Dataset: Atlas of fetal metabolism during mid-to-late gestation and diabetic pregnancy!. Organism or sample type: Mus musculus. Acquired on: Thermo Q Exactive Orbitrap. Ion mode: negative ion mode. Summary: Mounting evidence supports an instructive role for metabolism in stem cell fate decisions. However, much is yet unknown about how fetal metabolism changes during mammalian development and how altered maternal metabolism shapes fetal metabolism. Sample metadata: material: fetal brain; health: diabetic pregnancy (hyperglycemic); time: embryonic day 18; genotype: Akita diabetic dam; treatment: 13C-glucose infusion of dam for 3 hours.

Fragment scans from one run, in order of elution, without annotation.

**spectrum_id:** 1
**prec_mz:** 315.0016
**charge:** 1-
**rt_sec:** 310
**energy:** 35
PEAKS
79.9558 (int. 32)
94.9792 (int. 31)
124.9898 (int. 999)

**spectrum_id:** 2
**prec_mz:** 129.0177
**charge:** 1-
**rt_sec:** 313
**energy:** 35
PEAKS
57.0331 (int. 385)
58.9924 (int. 383)
67.0174 (int. 999)
68.9942 (int. 367)
71.0122 (int. 57)
83.0122 (int. 45)
85.0280 (int. 186)
129.0172 (int. 110)

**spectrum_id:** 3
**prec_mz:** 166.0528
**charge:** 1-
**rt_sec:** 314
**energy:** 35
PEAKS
68.9942 (int. 54)
79.9558 (int. 356)
80.9636 (int. 32)
166.0528 (int. 999)

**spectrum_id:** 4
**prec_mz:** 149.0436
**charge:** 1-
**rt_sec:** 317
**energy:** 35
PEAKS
79.9556 (int. 330)
106.9616 (int. 254)
106.9792 (int. 377)
108.0188 (int. 999)
126.0287 (int. 262)

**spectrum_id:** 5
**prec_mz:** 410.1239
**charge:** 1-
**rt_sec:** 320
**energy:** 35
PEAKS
62.9626 (int. 178)
80.9730 (int. 31)
199.0364 (int. 999)

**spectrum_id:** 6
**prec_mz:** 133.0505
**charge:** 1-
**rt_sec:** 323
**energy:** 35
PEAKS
90.9701 (int. 182)
133.0505 (int. 999)

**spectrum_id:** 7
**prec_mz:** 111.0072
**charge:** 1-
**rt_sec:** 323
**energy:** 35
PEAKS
57.0770 (int. 77)
68.9942 (int. 999)
69.0329 (int. 94)
73.0929 (int. 77)

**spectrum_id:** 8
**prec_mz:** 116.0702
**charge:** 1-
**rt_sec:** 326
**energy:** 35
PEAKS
59.0123 (int. 56)
60.9916 (int. 26)
71.0122 (int. 13)
72.9682 (int. 10)
72.9917 (int. 10)
73.0280 (int. 14)
98.0231 (int. 9)
116.0702 (int. 999)

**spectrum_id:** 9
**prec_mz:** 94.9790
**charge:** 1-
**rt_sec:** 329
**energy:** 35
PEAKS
76.9685 (int. 999)
94.9790 (int. 501)

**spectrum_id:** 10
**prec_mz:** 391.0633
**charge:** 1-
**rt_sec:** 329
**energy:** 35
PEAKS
62.9626 (int. 171)
80.9730 (int. 32)
129.0177 (int. 61)
199.0363 (int. 999)

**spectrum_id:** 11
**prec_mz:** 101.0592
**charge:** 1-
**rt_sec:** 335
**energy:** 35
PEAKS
57.0331 (int. 739)
59.0124 (int. 999)
59.0236 (int. 922)
59.0488 (int. 250)
60.0076 (int. 836)
73.0279 (int. 277)

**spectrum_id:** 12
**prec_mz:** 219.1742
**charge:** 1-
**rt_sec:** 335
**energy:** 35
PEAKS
219.0803 (int. 11)
219.1392 (int. 10)
219.1744 (int. 999)
219.2199 (int. 6)
219.2561 (int. 13)

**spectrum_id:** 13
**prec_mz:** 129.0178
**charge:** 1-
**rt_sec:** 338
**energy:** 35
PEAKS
57.0331 (int. 425)
58.9923 (int. 263)
67.0174 (int. 999)
68.0208 (int. 44)
68.9942 (int. 231)
71.0122 (int. 43)
83.0122 (int. 47)
85.0279 (int. 207)
99.0072 (int. 36)
129.0177 (int. 109)

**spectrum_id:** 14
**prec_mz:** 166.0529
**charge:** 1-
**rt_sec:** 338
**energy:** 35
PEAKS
68.9942 (int. 52)
79.9558 (int. 346)
80.9635 (int. 26)
166.0528 (int. 999)

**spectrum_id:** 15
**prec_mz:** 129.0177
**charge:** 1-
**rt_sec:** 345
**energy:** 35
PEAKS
70.0284 (int. 36)
87.0433 (int. 66)
88.0388 (int. 999)

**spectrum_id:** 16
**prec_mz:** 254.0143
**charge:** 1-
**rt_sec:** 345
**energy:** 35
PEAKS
61.9869 (int. 999)
166.0530 (int. 31)

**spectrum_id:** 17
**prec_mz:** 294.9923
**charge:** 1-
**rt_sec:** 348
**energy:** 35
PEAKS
83.0123 (int. 209)
111.0072 (int. 923)
120.9756 (int. 488)
129.0180 (int. 208)
138.9859 (int. 999)
139.9108 (int. 55)
144.9953 (int. 156)
155.0142 (int. 836)
165.0881 (int. 55)
188.9850 (int. 376)
232.9920 (int. 437)

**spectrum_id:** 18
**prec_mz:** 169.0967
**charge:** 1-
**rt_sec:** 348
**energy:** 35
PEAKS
71.0123 (int. 58)
117.8621 (int. 41)
125.0955 (int. 63)
135.1205 (int. 35)
152.0534 (int. 57)
169.0965 (int. 999)

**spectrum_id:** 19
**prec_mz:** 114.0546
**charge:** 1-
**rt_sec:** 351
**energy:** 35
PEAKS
66.0334 (int. 15)
71.0123 (int. 9)
86.0231 (int. 9)
114.0545 (int. 999)

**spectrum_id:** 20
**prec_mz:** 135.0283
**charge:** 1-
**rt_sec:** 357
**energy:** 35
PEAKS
59.0124 (int. 45)
72.9916 (int. 149)
75.0072 (int. 999)
89.0228 (int. 37)
117.0178 (int. 99)
135.0283 (int. 708)

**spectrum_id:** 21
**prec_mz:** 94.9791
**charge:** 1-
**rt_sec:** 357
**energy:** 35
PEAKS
76.9685 (int. 999)
94.9790 (int. 522)

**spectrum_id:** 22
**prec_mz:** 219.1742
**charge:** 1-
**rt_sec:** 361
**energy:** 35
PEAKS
135.0286 (int. 13)
219.1744 (int. 999)

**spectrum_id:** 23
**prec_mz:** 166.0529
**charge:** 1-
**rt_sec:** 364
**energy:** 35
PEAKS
68.9942 (int. 54)
79.9558 (int. 346)
80.9637 (int. 32)
124.0058 (int. 25)
166.0528 (int. 999)

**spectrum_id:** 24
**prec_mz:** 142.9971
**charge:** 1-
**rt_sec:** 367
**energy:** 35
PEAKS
56.9943 (int. 999)
60.9917 (int. 112)
67.0242 (int. 81)
71.0123 (int. 447)
74.0936 (int. 74)
83.0489 (int. 88)
88.0385 (int. 93)
96.0373 (int. 92)
98.9638 (int. 86)
100.9844 (int. 172)
101.0592 (int. 345)
102.0544 (int. 111)
115.0023 (int. 284)
127.0019 (int. 163)

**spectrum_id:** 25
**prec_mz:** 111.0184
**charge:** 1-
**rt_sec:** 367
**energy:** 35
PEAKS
55.0175 (int. 81)
71.0124 (int. 56)
83.0123 (int. 999)
111.0185 (int. 648)

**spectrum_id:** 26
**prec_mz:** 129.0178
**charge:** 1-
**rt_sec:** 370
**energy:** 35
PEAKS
55.0175 (int. 47)
57.0331 (int. 376)
58.9924 (int. 300)
67.0174 (int. 999)
68.9941 (int. 297)
71.0123 (int. 44)
83.0122 (int. 67)
85.0278 (int. 160)
129.0172 (int. 128)

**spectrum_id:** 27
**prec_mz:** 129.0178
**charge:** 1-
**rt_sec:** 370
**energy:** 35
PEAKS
57.0331 (int. 40)
70.0284 (int. 277)
72.9917 (int. 208)
85.0279 (int. 52)
85.0643 (int. 37)
86.0232 (int. 149)
87.0436 (int. 150)
88.0389 (int. 466)
114.0182 (int. 999)

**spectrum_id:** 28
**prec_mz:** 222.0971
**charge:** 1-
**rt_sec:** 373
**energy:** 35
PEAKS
57.0331 (int. 77)
59.0124 (int. 101)
59.9838 (int. 104)
60.9916 (int. 999)
71.0123 (int. 143)
73.0279 (int. 360)
83.0122 (int. 48)
87.0072 (int. 51)
101.0228 (int. 346)
130.0494 (int. 92)

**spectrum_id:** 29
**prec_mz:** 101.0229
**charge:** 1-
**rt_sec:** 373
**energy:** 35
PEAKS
56.9943 (int. 999)
60.9916 (int. 519)
71.0123 (int. 39)
73.0281 (int. 32)
99.0412 (int. 62)
101.0229 (int. 39)

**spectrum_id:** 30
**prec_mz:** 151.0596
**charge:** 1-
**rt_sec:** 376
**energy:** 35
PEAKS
71.0127 (int. 187)
72.0161 (int. 152)
78.9576 (int. 999)
102.0267 (int. 212)

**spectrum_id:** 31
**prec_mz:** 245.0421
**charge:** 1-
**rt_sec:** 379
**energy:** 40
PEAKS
78.9575 (int. 591)
96.9681 (int. 45)
152.9944 (int. 999)
171.0049 (int. 533)
245.0422 (int. 247)

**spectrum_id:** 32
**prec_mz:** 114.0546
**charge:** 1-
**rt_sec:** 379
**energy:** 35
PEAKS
66.0333 (int. 19)
68.9942 (int. 7)
71.0123 (int. 92)
71.0489 (int. 5)
86.0231 (int. 9)
86.0318 (int. 6)
114.0545 (int. 999)

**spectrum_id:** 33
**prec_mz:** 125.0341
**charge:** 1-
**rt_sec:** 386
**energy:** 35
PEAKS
50.9861 (int. 84)
73.0836 (int. 94)
81.0442 (int. 999)
88.9650 (int. 86)
94.1322 (int. 98)
125.0344 (int. 126)

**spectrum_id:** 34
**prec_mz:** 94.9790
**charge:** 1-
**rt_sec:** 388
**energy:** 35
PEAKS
76.9685 (int. 999)
94.9790 (int. 520)

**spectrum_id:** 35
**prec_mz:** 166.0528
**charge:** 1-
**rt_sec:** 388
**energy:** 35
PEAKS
68.9943 (int. 75)
75.0074 (int. 13)
79.9558 (int. 355)
80.9636 (int. 28)
96.0188 (int. 23)
124.0136 (int. 129)
166.0528 (int. 999)

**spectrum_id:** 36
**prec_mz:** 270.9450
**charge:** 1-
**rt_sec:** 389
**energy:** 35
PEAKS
78.9173 (int. 999)

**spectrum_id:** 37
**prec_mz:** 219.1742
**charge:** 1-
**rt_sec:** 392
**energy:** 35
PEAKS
60.9916 (int. 6)
219.1743 (int. 999)

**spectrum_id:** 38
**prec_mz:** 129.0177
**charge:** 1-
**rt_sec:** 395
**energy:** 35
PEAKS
57.0331 (int. 396)
58.9924 (int. 481)
67.0174 (int. 999)
68.0208 (int. 49)
68.9942 (int. 383)
71.0121 (int. 35)
74.0232 (int. 36)
83.0122 (int. 92)
85.0280 (int. 434)
111.0070 (int. 43)
129.0177 (int. 104)

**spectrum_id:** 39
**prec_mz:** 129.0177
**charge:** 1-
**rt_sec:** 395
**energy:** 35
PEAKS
53.8978 (int. 221)
74.0233 (int. 789)
87.0439 (int. 999)
87.0549 (int. 487)
88.0388 (int. 473)
114.0183 (int. 310)

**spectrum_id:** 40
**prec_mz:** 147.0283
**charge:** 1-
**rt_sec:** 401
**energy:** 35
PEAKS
55.8912 (int. 264)
59.0123 (int. 999)
71.0125 (int. 676)
72.9912 (int. 326)

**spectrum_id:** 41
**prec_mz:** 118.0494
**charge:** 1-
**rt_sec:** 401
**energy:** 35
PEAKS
72.0076 (int. 925)
74.0232 (int. 999)
118.0494 (int. 359)

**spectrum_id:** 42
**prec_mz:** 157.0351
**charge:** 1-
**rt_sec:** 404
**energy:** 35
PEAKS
71.0235 (int. 100)
97.0027 (int. 999)
98.0062 (int. 31)
113.0594 (int. 37)
114.0294 (int. 754)
140.0086 (int. 48)
157.0352 (int. 74)

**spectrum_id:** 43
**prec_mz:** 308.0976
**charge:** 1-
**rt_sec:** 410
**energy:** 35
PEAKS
87.0072 (int. 999)
98.0595 (int. 174)
170.0443 (int. 115)

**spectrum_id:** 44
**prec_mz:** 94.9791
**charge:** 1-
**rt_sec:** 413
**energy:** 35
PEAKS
76.9685 (int. 999)
94.9790 (int. 539)

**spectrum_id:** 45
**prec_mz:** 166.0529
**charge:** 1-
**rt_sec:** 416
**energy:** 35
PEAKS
68.9942 (int. 90)
79.9558 (int. 348)
80.9636 (int. 31)
166.0529 (int. 999)

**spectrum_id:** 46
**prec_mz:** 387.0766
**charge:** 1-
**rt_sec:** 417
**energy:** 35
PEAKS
75.0072 (int. 159)
89.0229 (int. 31)
129.0177 (int. 67)
177.0389 (int. 151)
195.0496 (int. 999)

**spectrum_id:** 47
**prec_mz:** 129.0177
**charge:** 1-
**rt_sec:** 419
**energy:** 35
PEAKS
71.0122 (int. 355)
72.9912 (int. 213)
74.0231 (int. 249)
85.0280 (int. 901)
85.0643 (int. 244)
87.0435 (int. 999)
87.0546 (int. 412)
88.0389 (int. 598)
89.0422 (int. 441)
98.9105 (int. 237)
119.9046 (int. 235)
125.0670 (int. 253)

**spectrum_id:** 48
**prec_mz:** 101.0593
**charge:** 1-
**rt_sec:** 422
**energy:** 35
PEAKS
57.0331 (int. 983)
59.0124 (int. 747)
59.0235 (int. 348)
59.0488 (int. 275)
60.0077 (int. 999)

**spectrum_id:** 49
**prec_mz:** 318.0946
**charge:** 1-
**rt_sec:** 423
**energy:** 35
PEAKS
60.9916 (int. 232)
78.9575 (int. 485)
96.9681 (int. 91)
122.9836 (int. 47)
124.9993 (int. 366)
126.0017 (int. 59)
152.9943 (int. 267)
167.0099 (int. 40)
171.0049 (int. 999)
181.0257 (int. 54)
182.0573 (int. 118)
197.0207 (int. 269)
226.0479 (int. 101)
256.0940 (int. 32)

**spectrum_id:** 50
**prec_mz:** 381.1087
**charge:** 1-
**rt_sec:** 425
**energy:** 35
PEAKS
79.9557 (int. 35)
124.0058 (int. 999)

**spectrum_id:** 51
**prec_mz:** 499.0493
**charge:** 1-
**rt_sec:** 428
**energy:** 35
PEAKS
124.0058 (int. 999)

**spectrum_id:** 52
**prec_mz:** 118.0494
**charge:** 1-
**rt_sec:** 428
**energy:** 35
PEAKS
59.0123 (int. 42)
71.0123 (int. 44)
72.0076 (int. 913)
74.0232 (int. 999)
118.0494 (int. 369)

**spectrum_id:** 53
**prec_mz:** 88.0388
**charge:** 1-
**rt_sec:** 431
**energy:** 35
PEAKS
86.0233 (int. 5)
88.0388 (int. 999)

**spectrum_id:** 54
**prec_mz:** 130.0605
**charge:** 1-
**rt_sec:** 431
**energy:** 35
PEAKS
88.0388 (int. 999)
128.0337 (int. 33)

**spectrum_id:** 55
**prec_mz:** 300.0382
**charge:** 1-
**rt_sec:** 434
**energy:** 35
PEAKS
71.0123 (int. 38)
79.9557 (int. 49)
115.0021 (int. 172)
124.0057 (int. 999)
175.0233 (int. 249)

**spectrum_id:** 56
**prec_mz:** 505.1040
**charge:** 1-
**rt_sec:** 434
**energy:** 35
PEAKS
124.0057 (int. 999)

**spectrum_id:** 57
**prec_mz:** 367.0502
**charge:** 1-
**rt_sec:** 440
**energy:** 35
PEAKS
57.0331 (int. 63)
59.0124 (int. 53)
71.0123 (int. 199)
83.0123 (int. 33)
85.0279 (int. 61)
87.0072 (int. 529)
89.0228 (int. 33)
101.0228 (int. 98)
111.0071 (int. 39)
115.0021 (int. 672)
129.0176 (int. 157)
147.0283 (int. 48)
175.0233 (int. 999)

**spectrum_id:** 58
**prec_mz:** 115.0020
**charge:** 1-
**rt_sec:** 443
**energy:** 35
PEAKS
59.0123 (int. 57)
71.0122 (int. 92)
87.0072 (int. 999)
115.0021 (int. 42)

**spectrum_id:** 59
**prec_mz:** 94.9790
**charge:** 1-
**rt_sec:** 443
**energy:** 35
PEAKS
76.9685 (int. 999)
94.9790 (int. 527)

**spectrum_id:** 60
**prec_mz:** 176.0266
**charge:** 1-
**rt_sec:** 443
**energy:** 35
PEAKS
59.0124 (int. 178)
60.0157 (int. 90)
71.0123 (int. 270)
72.0157 (int. 230)
72.9916 (int. 32)
87.0072 (int. 401)
88.0106 (int. 385)
89.0117 (int. 37)
113.9898 (int. 32)
115.0022 (int. 559)
116.0055 (int. 999)
117.0063 (int. 124)
176.0268 (int. 324)

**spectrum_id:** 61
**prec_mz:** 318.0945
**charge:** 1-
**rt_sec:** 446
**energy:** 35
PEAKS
60.9916 (int. 251)
78.9575 (int. 498)
96.9680 (int. 95)
122.9835 (int. 37)
124.9993 (int. 361)
126.0016 (int. 48)
152.9944 (int. 255)
167.0100 (int. 46)
171.0049 (int. 999)
181.0256 (int. 50)
182.0574 (int. 128)
197.0207 (int. 259)
226.0476 (int. 114)
256.0953 (int. 34)

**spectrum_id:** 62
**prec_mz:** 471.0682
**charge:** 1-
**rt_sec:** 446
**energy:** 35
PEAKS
78.9575 (int. 999)
96.9680 (int. 353)
124.0058 (int. 114)
134.0456 (int. 88)
150.9787 (int. 52)
211.0000 (int. 62)
346.0546 (int. 381)

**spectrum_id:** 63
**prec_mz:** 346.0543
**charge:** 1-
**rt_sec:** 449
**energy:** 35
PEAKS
78.9575 (int. 999)
96.9680 (int. 346)
134.0456 (int. 143)
150.9787 (int. 46)
346.0548 (int. 38)

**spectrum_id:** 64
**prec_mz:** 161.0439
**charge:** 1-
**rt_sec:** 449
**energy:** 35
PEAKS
57.0332 (int. 63)
58.0365 (int. 92)
59.0124 (int. 40)
59.0398 (int. 93)
71.0125 (int. 44)
96.9647 (int. 39)
100.0469 (int. 115)
101.0230 (int. 38)
101.0503 (int. 226)
103.0023 (int. 78)
103.0296 (int. 62)
124.0058 (int. 999)
152.9702 (int. 93)

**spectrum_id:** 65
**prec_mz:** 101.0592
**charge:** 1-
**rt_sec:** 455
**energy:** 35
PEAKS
57.0331 (int. 999)
59.0124 (int. 997)
59.0235 (int. 325)
60.0076 (int. 849)
72.0075 (int. 511)
74.0230 (int. 517)
95.0039 (int. 100)

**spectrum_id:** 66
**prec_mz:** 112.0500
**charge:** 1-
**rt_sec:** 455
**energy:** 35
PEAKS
68.9943 (int. 15)
69.0078 (int. 5)
72.9916 (int. 6)
85.0279 (int. 21)
96.0186 (int. 16)
97.0265 (int. 17)
110.0348 (int. 6)
112.0501 (int. 999)

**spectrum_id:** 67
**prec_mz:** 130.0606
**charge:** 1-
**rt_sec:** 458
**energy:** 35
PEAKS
88.0389 (int. 999)
114.0181 (int. 42)

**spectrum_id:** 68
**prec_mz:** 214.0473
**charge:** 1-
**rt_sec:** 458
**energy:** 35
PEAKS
78.9575 (int. 587)
140.0102 (int. 999)
152.9943 (int. 242)
214.0474 (int. 393)

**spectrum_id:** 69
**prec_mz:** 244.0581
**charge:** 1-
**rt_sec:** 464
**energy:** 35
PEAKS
60.9916 (int. 618)
78.9575 (int. 999)
95.9602 (int. 287)
96.9680 (int. 713)
122.9836 (int. 248)
138.9787 (int. 35)
152.0103 (int. 197)

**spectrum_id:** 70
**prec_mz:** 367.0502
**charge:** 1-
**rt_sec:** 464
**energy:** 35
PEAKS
57.0331 (int. 145)
59.0124 (int. 72)
71.0123 (int. 196)
83.0123 (int. 56)
85.0280 (int. 96)
87.0072 (int. 999)
89.0228 (int. 82)
101.0228 (int. 237)
111.0073 (int. 107)
115.0021 (int. 325)
129.0177 (int. 243)
147.0285 (int. 113)
175.0233 (int. 467)
191.0183 (int. 55)

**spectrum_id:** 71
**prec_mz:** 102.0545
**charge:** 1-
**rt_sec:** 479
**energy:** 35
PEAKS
57.0332 (int. 16)
59.0123 (int. 32)
73.0279 (int. 21)
84.0440 (int. 95)
102.0545 (int. 999)

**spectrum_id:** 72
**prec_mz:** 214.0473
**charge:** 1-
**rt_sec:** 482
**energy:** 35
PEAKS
78.9575 (int. 579)
140.0102 (int. 999)
152.9944 (int. 245)
214.0475 (int. 389)

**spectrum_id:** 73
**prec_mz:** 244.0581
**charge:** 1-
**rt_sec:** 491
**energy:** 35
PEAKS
60.9916 (int. 658)
78.9575 (int. 999)
95.9602 (int. 281)
96.9680 (int. 750)
122.9837 (int. 266)
138.9789 (int. 45)
152.0103 (int. 205)

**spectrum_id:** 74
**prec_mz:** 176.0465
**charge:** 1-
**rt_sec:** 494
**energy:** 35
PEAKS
58.0284 (int. 223)
59.0124 (int. 130)
60.0352 (int. 163)
61.0192 (int. 77)
71.0122 (int. 76)
88.0389 (int. 999)
89.0422 (int. 354)
90.0451 (int. 255)
114.0182 (int. 129)
115.0021 (int. 93)
116.0057 (int. 68)
116.0240 (int. 107)
117.0075 (int. 115)
130.0496 (int. 53)
131.0530 (int. 71)
132.0555 (int. 278)
158.0347 (int. 79)
176.0451 (int. 286)
